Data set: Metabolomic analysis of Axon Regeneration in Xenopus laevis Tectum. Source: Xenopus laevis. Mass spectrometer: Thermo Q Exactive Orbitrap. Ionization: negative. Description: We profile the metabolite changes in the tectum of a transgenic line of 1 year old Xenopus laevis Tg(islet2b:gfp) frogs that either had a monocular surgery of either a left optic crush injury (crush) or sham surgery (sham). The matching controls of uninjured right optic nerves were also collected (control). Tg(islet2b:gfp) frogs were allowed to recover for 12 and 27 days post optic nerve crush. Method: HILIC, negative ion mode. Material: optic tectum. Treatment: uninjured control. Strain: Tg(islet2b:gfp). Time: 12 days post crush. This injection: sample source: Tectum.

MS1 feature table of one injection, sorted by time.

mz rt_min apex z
316.948 3.74 1.1e4 -
267.953 3.74 1.1e4 -
293.089 3.74 1.0e4 -
197.031 3.74 1.0e4 -
287.152 3.74 9.5e3 -
129.975 3.74 8.7e3 -
221.852 3.74 8.4e3 -
182.896 3.74 8.2e3 -
94.980 3.74 8.2e3 -
180.812 3.74 6.2e3 -
118.930 3.74 5.7e3 -
478.294 3.74 5.5e3 -
218.008 3.74 5.4e3 -
233.112 3.74 4.8e3 -
268.076 3.74 4.3e3 -
87.711 3.74 4.1e3 -
158.978 3.74 4.0e3 -
172.083 3.76 5.0e4 -
164.004 3.76 1.8e4 -
209.833 3.76 1.5e4 -
305.963 3.76 1.2e4 -
325.185 3.76 9.0e3 -
238.093 3.76 8.8e3 -
115.003 3.76 8.7e3 -
218.088 3.76 8.0e3 -
196.947 3.76 7.9e3 -
224.077 3.76 7.0e3 -
384.936 3.76 6.0e3 -
218.103 3.76 5.7e3 -
433.236 3.76 5.2e3 -
87.714 3.76 5.0e3 -
98.906 3.76 4.3e3 -
149.010 3.76 4.2e3 -
272.062 3.76 4.1e3 -
130.956 3.80 7.5e3 -
138.859 3.81 6.2e4 -
128.959 3.81 5.9e4 -
174.094 3.81 4.9e4 -
187.860 3.81 4.4e4 -
221.800 3.81 4.3e4 -
135.970 3.81 4.2e4 -
231.932 3.81 4.1e4 -
180.899 3.81 3.5e4 -
223.798 3.81 3.4e4 -
134.046 3.81 3.3e4 -
189.931 3.81 2.9e4 -
139.001 3.81 2.1e4 -
245.947 3.81 1.6e4 -
142.896 3.81 1.4e4 -
293.176 3.81 1.3e4 -
118.013 3.81 1.3e4 -
265.019 3.81 1.3e4 -
105.959 3.81 1.0e4 -
188.933 3.81 9.9e3 -
180.052 3.81 9.6e3 -
180.813 3.81 9.5e3 -
192.928 3.81 9.4e3 -
192.051 3.81 9.1e3 -
218.088 3.81 8.1e3 -
172.110 3.81 7.9e3 -
249.099 3.81 7.1e3 -
231.071 3.81 6.7e3 -
254.080 3.81 6.4e3 -
346.187 3.81 6.1e3 -
172.099 3.81 6.0e3 -
260.039 3.81 5.2e3 -
419.221 3.81 4.9e3 -
117.055 3.81 4.6e3 -
878.499 3.81 4.6e3 1
126.904 3.81 4.2e3 -
112.982 3.94 2.0e4 -
107.993 3.94 1.6e4 -
173.084 3.99 7.2e4 -
540.331 3.99 2.1e4 -
91.012 3.99 1.0e4 -
90.994 3.99 1.0e4 -
123.901 4.01 7.2e4 -
68.994 4.01 6.0e4 -
158.846 4.01 5.9e4 -
172.083 4.01 5.7e4 -
172.090 4.01 5.4e4 -
146.938 4.01 2.9e4 -
91.004 4.01 2.7e4 -
157.870 4.01 1.7e4 -
126.935 4.01 1.5e4 -
567.350 4.01 9.9e3 -
117.018 4.01 8.3e3 -
213.802 4.01 7.2e3 -
172.026 4.01 7.2e3 -
180.812 4.01 6.8e3 -
230.007 4.01 6.8e3 -
539.319 4.01 6.2e3 -
150.002 4.01 5.6e3 -
191.931 4.01 5.2e3 -
159.878 4.01 4.7e3 -
226.801 4.01 4.2e3 -
90.994 4.02 1.3e4 -
191.855 4.02 7.8e3 -
586.316 4.02 4.0e3 -
138.859 4.06 6.7e4 -
